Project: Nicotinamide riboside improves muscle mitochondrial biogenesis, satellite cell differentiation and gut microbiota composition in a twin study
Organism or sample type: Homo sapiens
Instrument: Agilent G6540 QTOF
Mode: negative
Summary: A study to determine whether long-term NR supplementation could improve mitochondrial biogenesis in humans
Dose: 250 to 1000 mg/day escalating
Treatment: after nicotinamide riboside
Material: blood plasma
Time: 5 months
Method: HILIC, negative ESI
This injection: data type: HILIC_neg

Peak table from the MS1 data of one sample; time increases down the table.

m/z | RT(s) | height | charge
406.993 | 399 | 1.0e3 | -
655.000 | 399 | 9.9e2 | -
444.995 | 399 | 9.1e2 | -
296.997 | 400 | 1.2e3 | -
450.992 | 400 | 9.0e2 | -
533.000 | 400 | 8.6e2 | -
394.998 | 400 | 8.5e2 | -
458.990 | 400 | 8.0e2 | -
218.989 | 400 | 1.2e3 | -
486.998 | 400 | 9.5e2 | -
484.996 | 400 | 8.6e2 | -
494.993 | 400 | 8.3e2 | -
378.995 | 400 | 8.2e2 | -
496.997 | 401 | 9.7e2 | -
645.003 | 401 | 8.3e2 | -
512.998 | 401 | 8.3e2 | -
366.992 | 401 | 1.2e3 | -
502.993 | 401 | 1.1e3 | -
508.985 | 401 | 9.7e2 | -
259.001 | 401 | 9.0e2 | -
334.994 | 401 | 8.9e2 | -
391.000 | 402 | 8.7e2 | -
414.996 | 402 | 8.3e2 | -
410.992 | 402 | 8.2e2 | -
755.001 | 402 | 8.1e2 | -
454.996 | 403 | 9.0e2 | -
338.992 | 403 | 9.0e2 | -
633.001 | 403 | 8.0e2 | -
262.995 | 403 | 9.5e2 | -
368.991 | 403 | 8.5e2 | -
697.000 | 403 | 8.2e2 | -
118.993 | 403 | 8.0e2 | -
518.997 | 403 | 7.9e2 | -
438.996 | 404 | 1.1e3 | -
514.999 | 404 | 8.7e2 | -
424.995 | 404 | 8.4e2 | -
522.994 | 404 | 8.2e2 | -
386.990 | 404 | 8.0e2 | -
648.997 | 404 | 8.0e2 | -
506.992 | 404 | 8.9e2 | -
406.993 | 405 | 1.0e3 | -
639.000 | 405 | 8.1e2 | -
596.999 | 405 | 8.0e2 | -
384.995 | 405 | 8.0e2 | -
366.991 | 406 | 9.6e2 | -
537.000 | 406 | 8.9e2 | -
350.992 | 406 | 8.7e2 | -
693.001 | 406 | 8.0e2 | -
370.995 | 407 | 8.2e2 | -
250.995 | 407 | 8.2e2 | -
396.992 | 407 | 8.0e2 | -
390.999 | 408 | 1.2e3 | -
406.997 | 408 | 9.9e2 | -
562.996 | 408 | 9.3e2 | -
809.013 | 408 | 8.3e2 | -
344.997 | 408 | 8.1e2 | -
895.003 | 408 | 7.9e2 | -
504.999 | 408 | 9.5e2 | -
586.999 | 408 | 8.3e2 | -
774.997 | 409 | 8.4e2 | -
434.993 | 409 | 8.3e2 | -
546.998 | 409 | 7.9e2 | -
372.998 | 409 | 1.0e3 | -
468.994 | 409 | 8.0e2 | -
324.992 | 410 | 8.3e2 | -
534.999 | 410 | 8.3e2 | -
420.995 | 411 | 9.5e2 | -
500.994 | 411 | 9.2e2 | -
416.996 | 411 | 8.9e2 | -
549.000 | 411 | 8.1e2 | -
358.996 | 412 | 1.3e3 | -
631.002 | 412 | 8.0e2 | -
318.987 | 412 | 1.2e3 | -
258.999 | 413 | 1.0e3 | -
414.999 | 413 | 8.9e2 | -
342.994 | 413 | 8.0e2 | -
418.995 | 414 | 1.0e3 | -
484.993 | 414 | 9.1e2 | -
558.996 | 414 | 8.8e2 | -
333.000 | 414 | 8.6e2 | -
480.995 | 414 | 8.4e2 | -
532.997 | 415 | 8.2e2 | -
492.993 | 415 | 7.9e2 | -
244.989 | 415 | 1.2e3 | -
231.932 | 415 | 1.1e3 | -
502.998 | 415 | 8.9e2 | -
309.000 | 416 | 1.0e3 | -
294.991 | 416 | 1.0e3 | -
470.992 | 416 | 9.1e2 | -
472.999 | 416 | 9.1e2 | -
356.997 | 417 | 1.1e3 | -
376.987 | 417 | 1.1e3 | -
268.054 | 417 | 9.8e2 | -
488.994 | 417 | 8.6e2 | -
448.995 | 417 | 8.1e2 | -
482.998 | 417 | 8.9e2 | -
632.998 | 417 | 8.4e2 | -
338.997 | 418 | 9.5e2 | -
594.997 | 418 | 8.5e2 | -
471.000 | 418 | 8.1e2 | -
422.995 | 419 | 9.6e2 | -
622.995 | 420 | 1.1e3 | -
376.992 | 420 | 1.0e3 | -
631.008 | 420 | 9.7e2 | -
384.990 | 420 | 9.3e2 | -
531.000 | 420 | 8.3e2 | -
368.985 | 420 | 8.1e2 | -
396.993 | 420 | 1.1e3 | -
484.992 | 420 | 8.0e2 | -
452.994 | 422 | 8.4e2 | -
620.996 | 423 | 9.2e2 | -
341.004 | 423 | 8.5e2 | -
230.986 | 423 | 8.5e2 | -
458.993 | 423 | 9.8e2 | -
324.991 | 423 | 9.3e2 | -
394.993 | 423 | 8.5e2 | -
455.001 | 423 | 7.9e2 | -
472.996 | 425 | 1.0e3 | -
350.994 | 425 | 9.6e2 | -
430.996 | 425 | 8.5e2 | -
376.986 | 425 | 9.1e2 | -
322.993 | 425 | 8.4e2 | -
723.002 | 426 | 8.7e2 | -
676.996 | 426 | 8.5e2 | -
468.993 | 426 | 8.9e2 | -
308.998 | 427 | 1.1e3 | -
400.991 | 427 | 8.5e2 | -
434.991 | 427 | 8.4e2 | -
422.999 | 428 | 8.2e2 | -
438.997 | 428 | 8.1e2 | -
378.997 | 428 | 8.0e2 | -
226.994 | 430 | 9.3e2 | -
388.995 | 430 | 8.8e2 | -
420.994 | 430 | 9.5e2 | -
374.992 | 431 | 1.1e3 | -
599.000 | 431 | 9.2e2 | -
466.998 | 431 | 9.0e2 | -
384.993 | 431 | 8.5e2 | -
631.001 | 431 | 8.1e2 | -
390.998 | 432 | 1.1e3 | -
320.999 | 432 | 1.0e3 | -
440.996 | 432 | 1.0e3 | -
416.999 | 432 | 8.6e2 | -
433.002 | 432 | 8.2e2 | -
488.994 | 433 | 7.9e2 | -
268.987 | 433 | 9.9e2 | -
620.999 | 434 | 9.6e2 | -
687.000 | 434 | 8.0e2 | -
470.995 | 434 | 9.6e2 | -
730.999 | 434 | 8.4e2 | -
497.000 | 435 | 8.9e2 | -
434.998 | 435 | 8.7e2 | -
562.998 | 435 | 8.6e2 | -
432.993 | 435 | 8.5e2 | -
404.992 | 435 | 8.2e2 | -
536.999 | 435 | 8.1e2 | -
423.004 | 436 | 1.0e3 | -
516.997 | 436 | 9.1e2 | -
751.006 | 436 | 8.6e2 | -
739.002 | 436 | 8.3e2 | -
400.999 | 436 | 8.0e2 | -
318.984 | 436 | 1.1e3 | -
358.997 | 436 | 1.1e3 | -
186.104 | 436 | 8.7e2 | -
448.999 | 436 | 8.1e2 | -
344.994 | 436 | 8.1e2 | -
554.998 | 437 | 8.9e2 | -
716.996 | 437 | 8.6e2 | -
324.992 | 437 | 9.2e2 | -
420.997 | 437 | 8.2e2 | -
286.995 | 437 | 8.0e2 | -
244.985 | 438 | 9.3e2 | -
426.988 | 438 | 8.7e2 | -
248.962 | 438 | 8.6e2 | -
388.998 | 438 | 8.1e2 | -
458.991 | 439 | 9.3e2 | -
649.001 | 439 | 8.4e2 | -
639.000 | 439 | 8.3e2 | -
514.999 | 439 | 9.0e2 | -
336.993 | 439 | 8.2e2 | -
300.992 | 440 | 8.4e2 | -
296.997 | 440 | 8.0e2 | -
446.995 | 441 | 8.2e2 | -
668.997 | 441 | 8.0e2 | -
428.995 | 442 | 8.3e2 | -
334.991 | 442 | 8.1e2 | -
587.000 | 443 | 8.0e2 | -
350.993 | 444 | 8.5e2 | -
468.991 | 445 | 8.7e2 | -
451.000 | 445 | 8.3e2 | -
484.996 | 445 | 8.0e2 | -
472.998 | 446 | 9.9e2 | -
440.995 | 446 | 8.5e2 | -
300.992 | 447 | 9.3e2 | -
420.990 | 447 | 8.6e2 | -
414.997 | 447 | 8.2e2 | -
244.988 | 448 | 1.1e3 | -
322.992 | 448 | 9.8e2 | -
376.986 | 448 | 9.7e2 | -
456.992 | 448 | 9.5e2 | -
